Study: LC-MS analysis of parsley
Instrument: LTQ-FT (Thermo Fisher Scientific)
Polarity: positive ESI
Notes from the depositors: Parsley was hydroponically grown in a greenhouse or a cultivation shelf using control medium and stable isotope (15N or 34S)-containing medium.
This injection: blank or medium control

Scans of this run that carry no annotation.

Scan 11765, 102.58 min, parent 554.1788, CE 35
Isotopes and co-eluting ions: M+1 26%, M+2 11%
282.3357/10  295.0305/11  307.3376/8  370.9734/24  392.1142/7  436.9644/13  475.0528/16  486.7814/8  490.2599/8  491.3239/12
504.4423/21  507.3960/9  508.5095/10  509.3552/13  512.8627/7  519.4693/14  522.2409/7  523.2292/27  535.4804/79  536.4038/100
537.1472/50  544.7766/8

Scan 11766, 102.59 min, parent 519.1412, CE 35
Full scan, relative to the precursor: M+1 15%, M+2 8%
221.1096/8  222.8361/10  250.0820/8  268.2940/73  281.1404/12  363.3399/8  365.2595/8  386.7200/11  399.4886/12  410.0929/12
431.2120/15  447.2626/9  458.2499/9  460.4525/19  461.2716/10  465.0425/20  473.7050/11  475.1464/9  487.5528/34  491.6844/8
500.5209/32  501.5395/100

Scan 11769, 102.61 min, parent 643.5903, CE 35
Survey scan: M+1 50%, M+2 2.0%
257.1592/14  285.2139/14  301.1627/25  327.1482/30  335.7556/13  365.2637/14  371.0768/16  399.0962/36  418.1495/13  491.5627/17
527.2860/14  539.5919/17  543.4197/20  547.4534/33  548.4984/12  562.5286/23  593.6300/14  594.7725/31  597.6948/12  602.4764/13
625.6409/100  635.0680/12

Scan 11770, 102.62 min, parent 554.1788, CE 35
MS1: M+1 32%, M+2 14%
251.1633/8  263.2308/6  273.0670/7  304.7302/11  327.3148/11  334.4147/7  363.2835/7  371.2951/26  461.5242/6  473.3761/6
487.7225/12  490.6765/8  505.2927/11  509.5053/9  511.4450/6  517.1340/12  518.4130/11  522.4194/6  523.3865/12  535.6205/78
536.7746/100  537.6594/10

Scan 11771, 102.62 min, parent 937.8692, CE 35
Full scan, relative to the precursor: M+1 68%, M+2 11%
287.1074/2  417.1418/100  418.1658/17  429.2305/7  431.2687/49  433.3519/7  435.1673/13  447.3578/3  449.1334/13  458.2941/2
475.5140/2  485.5114/3  669.4429/6  684.7598/3  685.7477/15  686.8469/6  818.8813/2  825.8885/2  867.2283/3  892.0558/3
920.4160/12  937.8793/6

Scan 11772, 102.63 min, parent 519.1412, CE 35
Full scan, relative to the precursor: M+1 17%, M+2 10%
156.1208/7  159.1383/9  178.8870/9  221.1995/9  268.3223/100  278.1709/11  294.6921/14  309.6638/16  325.2137/12  337.1749/9
395.2555/13  401.2360/10  417.4502/14  432.8807/8  451.3184/10  469.3506/7  473.0209/7  476.2772/9  488.1699/18  490.4648/12
500.3815/23  501.5156/62

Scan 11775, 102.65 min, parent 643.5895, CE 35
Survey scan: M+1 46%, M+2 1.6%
222.8616/7  249.0309/8  287.2578/9  355.3750/11  393.4272/16  451.4539/9  508.3530/7  527.2975/14  530.6828/10  549.3667/12
576.2372/7  580.4832/28  593.9173/14  594.9111/11  597.5489/31  598.2707/8  607.1204/24  608.1354/7  611.6690/11  615.4922/10
625.3864/100  626.4155/57

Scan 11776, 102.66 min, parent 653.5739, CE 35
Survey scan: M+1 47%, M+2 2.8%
191.0096/8  201.0391/29  204.9491/11  215.0955/22  219.1234/15  229.0336/10  233.0153/10  257.1393/8  327.3309/11  333.3238/15
341.1932/15  355.3232/24  369.3520/17  371.3108/12  383.3109/100  384.3904/39  389.2335/27  401.2405/43  402.3514/8  406.8311/12
635.7139/12  636.7308/9

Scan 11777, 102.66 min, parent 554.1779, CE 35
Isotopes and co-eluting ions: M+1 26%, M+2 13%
223.1212/10  301.0815/10  302.1864/11  326.9051/7  335.2551/8  371.0292/19  373.0214/14  380.0728/12  439.1912/13  451.4852/9
466.2853/11  493.4290/9  504.4776/11  507.7176/19  518.3881/20  522.6619/10  523.5179/39  526.6271/12  535.6260/97  536.6143/100
537.4317/43  545.1896/14

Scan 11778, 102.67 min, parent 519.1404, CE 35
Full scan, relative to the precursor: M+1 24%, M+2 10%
210.0912/12  269.2753/12  294.3486/10  295.0215/10  296.3450/100  299.0605/10  420.4510/16  431.3031/43  454.8431/20  457.8032/13
459.3602/9  460.6856/16  463.6635/12  467.1492/12  472.1578/10  473.3258/35  475.2667/19  483.4553/11  487.2294/47  500.4842/19
501.5447/71  503.0859/9

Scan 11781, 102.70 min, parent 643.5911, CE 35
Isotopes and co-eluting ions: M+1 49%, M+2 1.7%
288.0896/22  327.2233/24  372.0641/21  374.4169/24  407.3250/18  421.3879/41  496.5208/16  509.2736/18  516.4085/20  527.5220/20
534.5805/24  553.6221/16  561.4182/18  576.4451/16  577.4937/28  580.5562/18  583.5769/16  585.7803/29  594.5612/22  598.2999/25
625.4673/100  626.5753/41

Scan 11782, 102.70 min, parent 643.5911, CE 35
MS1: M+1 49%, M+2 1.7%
207.0626/24  235.0744/12  286.3412/17  373.0964/15  415.6864/13  429.3101/14  439.3896/18  505.2315/15  523.2746/22  528.4337/13
544.6685/31  560.3819/13  577.3425/64  581.2430/13  598.3790/13  599.1778/14  603.0888/32  608.5737/21  610.6534/13  613.5705/22
626.5135/100  627.5142/20

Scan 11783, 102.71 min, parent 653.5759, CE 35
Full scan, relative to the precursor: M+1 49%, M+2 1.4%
186.9619/9  190.9991/7  201.0262/21  205.0309/8  215.0504/18  219.0276/7  229.2170/14  233.0436/6  327.3084/7  333.3461/11
341.3784/10  355.2711/16  369.3400/18  373.3312/6  383.3110/100  384.3724/28  389.3890/17  401.2657/30  407.0240/7  635.5696/14
636.8109/6  645.8316/9

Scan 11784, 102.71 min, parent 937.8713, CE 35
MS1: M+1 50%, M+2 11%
267.0473/5  417.2695/100  418.2662/20  429.1069/7  431.2792/53  432.0060/5  435.3672/27  448.2572/3  449.2089/22  458.4166/7
459.3734/3  474.4278/3  652.0264/3  669.4772/14  685.6613/13  724.3694/2  750.6240/5  892.8259/6  910.8126/4  920.9163/7
922.5897/3

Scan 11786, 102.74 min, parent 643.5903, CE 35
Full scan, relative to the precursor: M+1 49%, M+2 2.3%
302.0253/17  327.2040/17  337.1841/16  341.4178/16  343.3680/19  347.3737/16  372.7023/40  410.9400/24  428.3307/17  432.4716/31
455.2365/20  507.9800/21  531.5332/17  532.2553/29  558.6292/16  559.3395/24  567.5917/19  598.7570/23  599.8759/21  626.2031/87
626.8135/54  627.6808/100

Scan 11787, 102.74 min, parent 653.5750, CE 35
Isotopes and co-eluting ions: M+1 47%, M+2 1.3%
187.0765/8  200.9612/21  205.0657/6  215.0525/14  219.1141/9  243.2410/5  313.2207/7  327.3896/5  331.3484/5  333.2881/10
341.3254/9  355.3912/15  369.3031/20  371.3054/9  383.3843/100  384.3221/30  389.3008/16  390.3847/8  401.3001/28  407.0136/11
635.6607/6  636.5660/9

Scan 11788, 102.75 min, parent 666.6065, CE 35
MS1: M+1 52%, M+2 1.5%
310.8217/11  341.8922/12  386.4387/13  389.3174/24  390.3201/12  448.3223/17  580.1831/17  587.3371/21  605.2430/15  619.2866/100
622.8085/74  623.6688/40  625.5658/35  637.2711/18  639.5991/17  647.7460/13  649.6041/53  650.6142/87  651.8235/14  654.8622/16
660.0091/13  660.7785/10

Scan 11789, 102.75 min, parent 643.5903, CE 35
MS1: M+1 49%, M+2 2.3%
277.1704/7  343.2120/9  359.2242/8  364.8447/16  386.8481/8  431.6718/7  444.6653/8  473.4666/13  484.3724/8  508.5405/13
542.1039/8  543.6515/9  545.2814/11  584.1313/7  585.8481/7  587.4882/7  588.6098/10  601.8711/10  609.7797/16  614.5286/7
627.4352/100  628.3615/32

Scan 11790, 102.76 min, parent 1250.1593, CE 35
743.3572/3  744.4396/7  981.7886/3  982.7706/19  995.9260/16  996.7468/47  998.7238/3  1000.2842/2  1014.4728/5  1234.3281/12
1234.9583/100  1235.9104/3

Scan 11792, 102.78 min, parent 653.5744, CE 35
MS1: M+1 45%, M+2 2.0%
187.1085/5  201.1189/20  204.9944/6  215.1844/20  219.0329/13  229.1836/6  299.3220/5  313.3095/8  319.2875/8  323.3515/4
333.3978/6  341.2789/14  355.4232/23  369.2629/10  371.2343/8  373.2198/6  383.3629/100  389.3186/12  401.2756/30  406.9988/6
634.9182/28  635.7777/17

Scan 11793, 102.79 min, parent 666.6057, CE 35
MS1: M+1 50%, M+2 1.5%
234.1813/7  301.2218/7  325.3343/9  352.8676/5  407.0106/4  417.4982/6  435.3422/4  492.4549/5  519.3430/4  526.0593/9
535.9653/5  575.6583/5  600.6188/4  621.4522/17  625.6995/4  631.6866/6  643.4352/11  648.3033/8  649.4280/100  650.4764/7
651.0858/4  652.6252/5

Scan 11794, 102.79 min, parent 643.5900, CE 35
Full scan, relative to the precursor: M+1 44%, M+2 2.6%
233.8499/18  318.0861/18  325.2449/27  341.1926/19  431.2736/18  434.1275/16  437.4090/19  441.8114/16  491.1412/15  494.9750/26
523.3279/25  524.9335/33  569.4367/29  577.6060/24  582.3483/18  595.5287/29  599.2072/22  603.0316/18  613.2004/16  626.1085/75
626.8073/100  627.5589/58

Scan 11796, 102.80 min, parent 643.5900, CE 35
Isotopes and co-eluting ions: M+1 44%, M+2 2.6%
239.2905/12  284.9199/12  309.2485/11  319.2454/12  349.3086/13  355.3525/12  365.2292/19  406.4830/18  435.4644/20  459.6996/11
502.9611/35  523.0851/21  528.2095/12  545.5881/29  557.3964/12  568.0075/16  587.8312/23  596.2962/31  609.5257/12  615.1060/12
627.7469/100  628.4244/16

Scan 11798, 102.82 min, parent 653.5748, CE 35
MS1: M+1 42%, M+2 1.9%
187.0294/8  190.9377/4  201.1487/20  205.1348/4  215.0998/26  219.0554/8  228.9317/6  233.2328/7  257.1051/5  319.2516/5
333.3572/9  355.2795/15  369.3815/17  383.3525/100  389.3405/17  401.2346/33  407.1253/8  529.0292/4  589.2217/7  604.1992/4
634.5024/14  635.4548/37

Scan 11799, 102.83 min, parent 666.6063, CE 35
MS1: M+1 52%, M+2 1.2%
389.3062/36  406.9084/9  465.8743/24  482.1023/12  502.0439/11  519.2911/11  535.3771/18  585.0631/13  603.4052/18  610.0981/17
617.5724/13  618.3127/22  621.5039/15  625.3270/18  631.4119/11  635.4598/17  638.5961/19  639.3279/17  648.7857/100  649.5799/94
650.6746/25  651.6647/9

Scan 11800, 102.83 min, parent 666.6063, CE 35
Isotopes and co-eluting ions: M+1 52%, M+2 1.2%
281.2948/27  303.2946/25  334.9500/24  379.3530/35  449.0640/36  459.2635/22  502.6144/64  533.1197/26  535.0009/35  538.6060/26
555.2802/33  567.9478/26  587.4704/33  601.5338/98  605.3619/100  619.5944/42  622.7903/42  623.4706/25  632.1786/84  637.5507/37
649.7875/62  650.5865/87

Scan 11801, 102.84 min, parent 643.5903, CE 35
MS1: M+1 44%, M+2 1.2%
266.2352/10  280.3262/10  349.3455/9  421.2699/19  432.1483/13  477.2219/10  496.6743/9  497.8040/9  534.0341/8  557.3643/10
561.9846/8  583.4909/11  585.9245/11  588.3383/10  599.4360/57  600.1989/13  601.3784/13  604.3402/13  613.1454/9  614.1171/12
627.7233/100  628.6779/12

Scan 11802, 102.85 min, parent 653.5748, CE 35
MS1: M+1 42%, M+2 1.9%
201.9920/9  202.9749/10  215.0560/7  215.9688/7  262.0014/7  318.2084/8  334.3003/8  355.2225/13  370.4104/11  373.4183/7
383.4261/31  384.4278/100  385.3370/40  389.3317/10  391.3437/8  401.2980/12  402.2859/17  471.7717/9  620.6277/15  624.4788/10
637.5880/42  646.3260/11

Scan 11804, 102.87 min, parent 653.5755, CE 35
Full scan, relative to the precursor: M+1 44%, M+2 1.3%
201.0998/28  205.0909/7  215.1317/14  218.9921/8  229.1658/9  233.1512/7  243.1691/5  299.3403/5  327.1559/10  341.2831/14
355.3123/14  369.2390/15  371.2885/9  373.4556/6  383.3030/100  389.3105/13  401.2614/41  407.2696/5  591.1845/6  621.6896/7
635.0014/8  635.6696/21

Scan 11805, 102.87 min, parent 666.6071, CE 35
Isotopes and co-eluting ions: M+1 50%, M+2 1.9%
301.2745/6  311.2880/16  336.2113/7  337.2352/7  373.0895/10  437.8370/17  478.0578/6  499.5746/9  502.3293/7  518.4434/7
536.6979/7  563.6636/9  567.2802/6  603.3207/13  604.0943/6  605.5878/11  606.7418/6  622.4745/7  631.4532/11  649.2048/100
649.9434/37  659.0589/9
